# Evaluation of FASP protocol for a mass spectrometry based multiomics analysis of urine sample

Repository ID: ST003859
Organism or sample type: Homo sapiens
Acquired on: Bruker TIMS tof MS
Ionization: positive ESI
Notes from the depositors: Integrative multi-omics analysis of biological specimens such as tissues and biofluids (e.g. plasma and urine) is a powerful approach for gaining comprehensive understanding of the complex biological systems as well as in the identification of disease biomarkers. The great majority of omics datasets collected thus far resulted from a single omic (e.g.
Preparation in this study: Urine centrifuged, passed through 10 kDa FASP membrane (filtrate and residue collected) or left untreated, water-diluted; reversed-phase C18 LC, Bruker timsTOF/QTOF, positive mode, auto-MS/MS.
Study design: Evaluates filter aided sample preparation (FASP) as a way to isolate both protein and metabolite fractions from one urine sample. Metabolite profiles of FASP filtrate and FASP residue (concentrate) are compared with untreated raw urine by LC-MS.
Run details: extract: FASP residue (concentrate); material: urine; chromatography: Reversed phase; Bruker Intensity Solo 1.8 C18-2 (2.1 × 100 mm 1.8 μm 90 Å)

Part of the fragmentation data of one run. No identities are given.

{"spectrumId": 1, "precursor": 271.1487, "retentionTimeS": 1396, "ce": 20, "peakList": {"45.0332": 100,"121.0609": 47,"91.0392": 38,"254.2419": 38,"72.9363": 36,"208.9528": 35,"201.9201": 24,"156.9321": 9,"229.2224": 9,"252.2811": 9}}

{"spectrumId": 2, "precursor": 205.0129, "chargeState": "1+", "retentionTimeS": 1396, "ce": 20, "peakList": {"56.9428": 100,"61.7306": 75,"56.3693": 22,"72.4402": 22,"102.7868": 22}}

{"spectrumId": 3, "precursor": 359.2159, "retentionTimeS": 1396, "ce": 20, "peakList": {"57.0687": 100,"45.0335": 57,"359.2147": 57,"71.0872": 56,"159.0079": 43,"185.9265": 38,"261.2187": 38,"260.0818": 33,"356.0394": 9}}

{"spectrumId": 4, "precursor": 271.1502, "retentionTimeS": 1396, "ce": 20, "peakList": {"254.2458": 100,"86.0938": 76,"107.9300": 72,"55.9341": 26,"59.0242": 20,"170.1736": 20}}

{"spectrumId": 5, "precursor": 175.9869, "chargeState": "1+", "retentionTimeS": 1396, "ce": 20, "peakList": {"53.9381": 100,"54.9874": 81,"47.7381": 19,"53.7915": 19,"75.9819": 19,"123.3943": 19,"149.3280": 19}}

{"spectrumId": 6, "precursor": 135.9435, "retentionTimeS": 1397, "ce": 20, "peakList": {"41.0380": 100,"62.0816": 43,"82.3420": 43,"98.7823": 43,"107.3588": 43}}

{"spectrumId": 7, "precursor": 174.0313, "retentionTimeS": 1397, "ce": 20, "peakList": {"75.2657": 100,"53.5635": 90,"60.5873": 90,"97.3659": 90,"114.9538": 90,"143.9986": 90}}

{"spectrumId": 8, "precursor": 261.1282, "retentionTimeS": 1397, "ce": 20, "peakList": {"185.9801": 100,"88.0737": 96,"51.9400": 86,"130.9760": 82,"261.1253": 68,"201.9851": 18}}

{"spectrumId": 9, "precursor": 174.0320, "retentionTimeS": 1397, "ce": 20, "peakList": {"51.0244": 100,"48.0775": 15,"78.9141": 15,"113.9852": 15}}

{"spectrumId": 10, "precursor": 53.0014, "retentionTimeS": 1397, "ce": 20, "peakList": {"53.0012": 100}}

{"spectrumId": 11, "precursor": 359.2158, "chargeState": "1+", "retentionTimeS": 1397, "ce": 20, "peakList": {"234.9758": 100,"45.0356": 95,"57.0688": 95,"95.0855": 92,"212.8219": 58,"149.9052": 52,"359.2107": 52,"354.7374": 45,"99.0668": 22,"141.0975": 22}}

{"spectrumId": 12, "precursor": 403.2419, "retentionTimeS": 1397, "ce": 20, "peakList": {"44.0485": 100,"403.2418": 72,"164.9202": 51,"283.1329": 43,"54.9411": 13,"89.0347": 13,"98.1242": 13,"99.8505": 13,"121.0485": 13,"142.0550": 13}}

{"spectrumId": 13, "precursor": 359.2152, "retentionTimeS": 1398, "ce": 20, "peakList": {"104.9510": 100,"289.9697": 61,"121.0628": 53,"319.9559": 38,"179.0139": 36,"59.0473": 17,"108.8754": 14,"139.8308": 14,"252.9906": 14,"303.1400": 14}}

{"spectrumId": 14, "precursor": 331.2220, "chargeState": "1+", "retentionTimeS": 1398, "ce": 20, "peakList": {"174.0313": 100,"43.0537": 97,"166.0366": 82,"114.9559": 69,"331.2257": 60,"156.0220": 55,"273.8869": 54,"71.0889": 47,"272.9494": 47,"150.9109": 44}}

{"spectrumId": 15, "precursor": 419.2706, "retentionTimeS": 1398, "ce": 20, "peakList": {"419.2729": 100,"297.2448": 85,"260.8709": 54,"43.0549": 47,"195.1347": 31,"341.2352": 31,"61.8960": 12,"86.1050": 12,"239.1749": 12,"315.1663": 12}}

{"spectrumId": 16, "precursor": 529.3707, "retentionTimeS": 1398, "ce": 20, "peakList": {"122.0660": 100,"380.2209": 93,"43.0540": 91,"133.0875": 85,"363.7653": 72,"403.0302": 52,"409.9766": 52,"294.7932": 22,"76.0408": 20,"200.1620": 20}}

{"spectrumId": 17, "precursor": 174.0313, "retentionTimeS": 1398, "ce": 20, "peakList": {"56.9642": 100,"81.0478": 15,"85.4355": 15}}

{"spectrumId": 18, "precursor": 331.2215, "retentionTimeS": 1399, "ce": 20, "peakList": {"331.2223": 100,"209.9385": 71,"269.9682": 53,"238.0116": 49,"43.0566": 46,"55.9348": 46,"57.0679": 45,"173.9797": 45,"254.0142": 42,"174.0046": 41}}

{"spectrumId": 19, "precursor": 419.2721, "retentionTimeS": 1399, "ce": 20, "peakList": {"419.2707": 100,"156.8902": 46,"233.8567": 31,"376.9008": 30,"92.8747": 10,"111.0377": 10,"144.8221": 10,"189.8321": 10,"272.1393": 10,"315.0268": 10}}

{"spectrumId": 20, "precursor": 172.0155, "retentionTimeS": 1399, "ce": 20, "peakList": {"55.9329": 100,"75.6179": 53,"83.7255": 53,"90.5149": 53,"94.7258": 53}}

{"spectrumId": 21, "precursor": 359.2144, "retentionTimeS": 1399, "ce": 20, "peakList": {"121.0627": 100,"359.2192": 91,"177.9305": 78,"125.9989": 65,"260.9164": 52,"192.9610": 44,"127.8794": 17,"136.0760": 17,"243.9972": 17}}

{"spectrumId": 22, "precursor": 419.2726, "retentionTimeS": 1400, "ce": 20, "peakList": {"419.2711": 100,"176.9761": 17,"361.7468": 16,"359.2141": 8,"40.0482": 4,"70.0654": 4,"73.0649": 4,"137.0642": 4,"170.1531": 4,"195.2339": 4}}

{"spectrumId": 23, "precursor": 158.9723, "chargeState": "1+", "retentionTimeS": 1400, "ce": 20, "peakList": {"56.9429": 100,"55.9335": 45,"70.9564": 42,"137.1212": 10,"141.0639": 10}}

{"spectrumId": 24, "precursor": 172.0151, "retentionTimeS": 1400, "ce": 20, "peakList": {"43.0535": 100,"56.6599": 22,"92.0435": 22,"167.3498": 22}}

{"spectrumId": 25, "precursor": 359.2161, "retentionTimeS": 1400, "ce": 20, "peakList": {"202.9649": 100,"83.9504": 55,"285.2759": 38,"61.0899": 16,"66.9307": 16,"100.9545": 16,"278.8647": 16,"332.7550": 16,"352.6665": 16}}

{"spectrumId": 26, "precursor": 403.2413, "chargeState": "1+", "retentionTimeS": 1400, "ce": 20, "peakList": {"403.2460": 100,"61.0396": 76,"317.9005": 38,"76.9164": 11,"145.9630": 11,"178.0687": 11,"220.9787": 11,"231.0535": 11,"265.9983": 11,"308.0637": 11}}

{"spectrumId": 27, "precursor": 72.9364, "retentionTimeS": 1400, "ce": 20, "peakList": {"55.9335": 100,"50.2283": 14,"60.5481": 14}}

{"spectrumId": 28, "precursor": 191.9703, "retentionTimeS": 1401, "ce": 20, "peakList": {"70.1470": 100,"112.0237": 100,"173.6956": 100,"181.6563": 100,"189.7260": 100}}

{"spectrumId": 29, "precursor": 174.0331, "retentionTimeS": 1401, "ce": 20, "peakList": {"60.9867": 100,"60.2025": 20,"63.0788": 20,"77.7706": 20,"81.6773": 20,"134.3416": 20}}

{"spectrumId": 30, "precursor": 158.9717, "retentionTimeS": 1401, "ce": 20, "peakList": {"53.9381": 100,"56.9421": 90,"98.2005": 13,"103.3932": 13,"110.8391": 13,"149.1552": 13}}

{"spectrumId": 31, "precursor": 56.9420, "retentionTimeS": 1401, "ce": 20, "peakList": {"47.9817": 100}}

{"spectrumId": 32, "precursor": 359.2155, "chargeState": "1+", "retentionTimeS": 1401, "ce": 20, "peakList": {"61.0404": 100,"209.9383": 66,"114.9705": 46,"190.9991": 42,"210.9448": 34,"216.8279": 20,"114.0288": 18,"163.9152": 18,"173.8738": 18,"175.8524": 18}}

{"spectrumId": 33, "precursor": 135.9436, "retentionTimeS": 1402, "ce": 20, "peakList": {"60.9877": 100,"43.1765": 25,"52.2466": 25,"84.1560": 25}}

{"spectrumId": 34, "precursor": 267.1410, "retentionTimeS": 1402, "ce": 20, "peakList": {"45.0329": 100,"55.9337": 59,"132.9661": 52,"115.0316": 45,"43.0168": 39,"115.9551": 31,"149.9702": 29,"114.9281": 25,"61.0383": 17,"193.9929": 11}}

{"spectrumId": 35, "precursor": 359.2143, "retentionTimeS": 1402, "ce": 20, "peakList": {"166.9309": 100,"180.8733": 91,"341.3018": 91,"225.8790": 88,"209.8806": 65,"359.2125": 35,"47.0176": 21,"127.0419": 21,"193.0571": 21,"310.9560": 21}}

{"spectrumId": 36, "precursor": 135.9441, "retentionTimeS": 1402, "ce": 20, "peakList": {"60.9865": 100,"65.6714": 20,"72.8259": 20,"75.1948": 20,"86.9735": 20,"88.5638": 20,"96.1137": 20}}

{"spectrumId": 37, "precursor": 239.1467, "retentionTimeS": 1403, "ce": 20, "peakList": {"45.0326": 100,"46.0368": 51,"45.0441": 42,"57.0690": 30,"55.9361": 19,"45.5331": 8,"44.6093": 7,"97.8970": 7,"132.3217": 7,"167.4759": 7}}

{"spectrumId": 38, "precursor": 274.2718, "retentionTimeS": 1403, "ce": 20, "peakList": {"43.0528": 100,"42.0417": 98,"41.0371": 96,"158.9742": 88,"178.0598": 78,"130.9783": 47,"59.0496": 20,"48.9731": 18,"68.8890": 18,"87.0556": 18}}

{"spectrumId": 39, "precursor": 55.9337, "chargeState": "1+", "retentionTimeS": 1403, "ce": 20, "peakList": {"55.9343": 100,"44.6282": 2,"51.1740": 2}}

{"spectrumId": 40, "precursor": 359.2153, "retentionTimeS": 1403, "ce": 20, "peakList": {"55.9334": 100,"359.2136": 53,"43.0547": 50,"80.9475": 49,"183.9039": 49,"193.0839": 49,"341.3067": 47,"317.7106": 12}}

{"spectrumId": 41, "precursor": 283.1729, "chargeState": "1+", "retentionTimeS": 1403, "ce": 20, "peakList": {"57.0682": 100,"45.0341": 89,"41.0395": 52,"53.0391": 42,"43.0640": 33,"176.0793": 28,"73.0289": 28,"43.0198": 20,"239.1460": 19,"248.2430": 19}}

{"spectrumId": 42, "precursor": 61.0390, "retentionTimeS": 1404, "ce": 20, "peakList": {"52.9682": 100}}

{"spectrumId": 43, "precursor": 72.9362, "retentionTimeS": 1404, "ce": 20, "peakList": {"43.9829": 100,"55.9337": 81,"55.9278": 54,"56.1476": 13,"63.5553": 13}}

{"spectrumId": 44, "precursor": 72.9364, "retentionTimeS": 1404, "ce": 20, "peakList": {"55.9355": 100,"48.6722": 15,"59.3120": 15}}

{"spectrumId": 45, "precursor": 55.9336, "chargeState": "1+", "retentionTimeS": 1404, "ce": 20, "peakList": {"55.9367": 100}}

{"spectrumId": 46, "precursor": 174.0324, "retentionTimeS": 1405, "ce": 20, "peakList": {"60.5579": 100,"102.3300": 100,"122.6273": 100}}

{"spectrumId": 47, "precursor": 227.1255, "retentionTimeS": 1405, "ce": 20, "peakList": {"168.9271": 100,"57.0689": 81,"105.0124": 67,"95.0476": 66,"44.0503": 64,"168.9436": 16,"69.9260": 14,"85.0031": 14,"88.9813": 14,"96.1137": 14}}

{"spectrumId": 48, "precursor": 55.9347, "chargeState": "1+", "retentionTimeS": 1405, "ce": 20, "peakList": {"55.9342": 100,"48.7775": 8}}

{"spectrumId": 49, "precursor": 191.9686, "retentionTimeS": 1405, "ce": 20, "peakList": {"55.9356": 100,"72.9345": 44,"42.1030": 19,"59.9625": 19,"82.1325": 19,"87.5167": 19}}

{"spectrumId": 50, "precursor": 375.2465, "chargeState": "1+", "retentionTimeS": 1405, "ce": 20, "peakList": {"375.2448": 100,"196.8757": 3,"209.7741": 3,"241.2089": 3,"274.0302": 3,"297.1063": 3,"335.9220": 3}}

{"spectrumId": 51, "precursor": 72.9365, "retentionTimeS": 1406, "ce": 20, "peakList": {"55.9335": 100,"72.9374": 60,"65.6612": 20,"53.8930": 18,"56.7333": 18}}

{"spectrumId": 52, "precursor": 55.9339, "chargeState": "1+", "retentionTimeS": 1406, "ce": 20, "peakList": {"55.9331": 100,"43.4175": 10,"46.4267": 10,"51.7852": 10}}

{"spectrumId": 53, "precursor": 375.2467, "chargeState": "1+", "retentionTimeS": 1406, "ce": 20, "peakList": {"375.2483": 100,"69.0705": 24,"266.9527": 24,"134.9614": 22,"250.1116": 19,"149.9124": 5,"195.8141": 5,"205.8409": 5}}

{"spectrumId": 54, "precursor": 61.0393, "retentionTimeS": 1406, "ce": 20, "peakList": {"60.9869": 100}}

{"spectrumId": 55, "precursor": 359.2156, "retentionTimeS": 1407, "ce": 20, "peakList": {"41.0372": 100,"166.9292": 100,"209.9627": 57,"359.2124": 30,"109.0395": 16,"158.9270": 16,"284.3506": 16,"324.2263": 16}}

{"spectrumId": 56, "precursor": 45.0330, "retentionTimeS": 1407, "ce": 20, "peakList": {"45.0336": 100,"41.2588": 16}}

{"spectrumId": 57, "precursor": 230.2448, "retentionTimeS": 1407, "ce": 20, "peakList": {"57.0688": 100,"59.9284": 62,"44.0489": 14,"99.9857": 11,"226.1629": 11}}

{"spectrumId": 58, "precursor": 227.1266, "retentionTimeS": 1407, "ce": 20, "peakList": {"45.0326": 100,"128.0576": 80,"168.1026": 45,"129.1588": 15,"167.0937": 15,"211.2381": 15}}

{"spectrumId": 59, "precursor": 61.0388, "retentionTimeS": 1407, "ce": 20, "peakList": {"61.0373": 100,"43.9830": 64,"40.0731": 20,"51.1976": 15}}

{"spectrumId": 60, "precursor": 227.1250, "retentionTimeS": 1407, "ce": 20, "peakList": {"45.0322": 100,"43.0537": 69,"53.0434": 65,"45.0404": 51,"163.1634": 11}}
